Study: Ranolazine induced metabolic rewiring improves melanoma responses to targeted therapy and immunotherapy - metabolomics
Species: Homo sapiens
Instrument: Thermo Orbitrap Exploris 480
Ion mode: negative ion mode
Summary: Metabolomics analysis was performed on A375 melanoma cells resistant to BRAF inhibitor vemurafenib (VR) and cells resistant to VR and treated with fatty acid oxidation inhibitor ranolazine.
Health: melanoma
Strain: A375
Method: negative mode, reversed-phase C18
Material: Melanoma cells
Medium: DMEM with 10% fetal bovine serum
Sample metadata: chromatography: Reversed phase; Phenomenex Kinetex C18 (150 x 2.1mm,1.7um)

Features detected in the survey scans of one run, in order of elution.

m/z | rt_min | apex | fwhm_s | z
301.239 | 2.34 | 8.2e4 | 2 | -
439.256 | 2.34 | 7.2e4 | 2 | -
200.986 | 2.34 | 5.4e4 | 1 | -
433.317 | 2.35 | 7.1e5 | 2 | 1
319.213 | 2.35 | 4.8e5 | 1 | -
309.184 | 2.35 | 1.3e5 | 1 | -
593.428 | 2.35 | 9.1e4 | 2 | -
659.547 | 2.35 | 6.8e4 | 1 | -
419.302 | 2.35 | 4.9e5 | 5 | 1
409.273 | 2.35 | 3.4e5 | 5 | 1
869.517 | 2.35 | 3.3e5 | 3 | 1
436.292 | 2.35 | 1.1e5 | 2 | -
285.207 | 2.35 | 1.0e5 | 2 | -
387.294 | 2.35 | 1.0e5 | 4 | -
586.532 | 2.35 | 8.9e4 | 3 | -
168.989 | 2.35 | 7.9e4 | 9 | -
526.294 | 2.36 | 1.6e5 | 4 | -
877.581 | 2.36 | 1.4e5 | 3 | 1
401.141 | 2.36 | 1.1e5 | 10 | -
415.270 | 2.36 | 8.0e4 | 2 | -
782.498 | 2.36 | 7.4e4 | 4 | -
699.497 | 2.36 | 6.9e4 | 4 | -
679.547 | 2.36 | 6.9e4 | 9 | -
375.314 | 2.36 | 6.3e4 | 1 | -
535.402 | 2.36 | 1.6e5 | 11 | -
167.038 | 2.36 | 1.6e5 | 1 | -
149.010 | 2.36 | 1.4e5 | 2 | -
759.502 | 2.36 | 1.3e5 | 2 | -
507.191 | 2.36 | 8.7e4 | 2 | -
705.572 | 2.36 | 8.3e4 | 10 | -
371.280 | 2.36 | 7.7e4 | 2 | -
431.321 | 2.36 | 7.5e4 | 2 | -
701.513 | 2.36 | 7.2e4 | 3 | -
475.182 | 2.36 | 6.9e4 | 3 | -
678.451 | 2.36 | 6.2e4 | 1 | -
201.906 | 2.37 | 2.0e5 | 24 | -
166.040 | 2.37 | 1.5e5 | 2 | -
643.534 | 2.37 | 8.5e4 | 2 | -
470.286 | 2.37 | 7.4e4 | 15 | -
418.289 | 2.37 | 2.8e5 | 2 | -
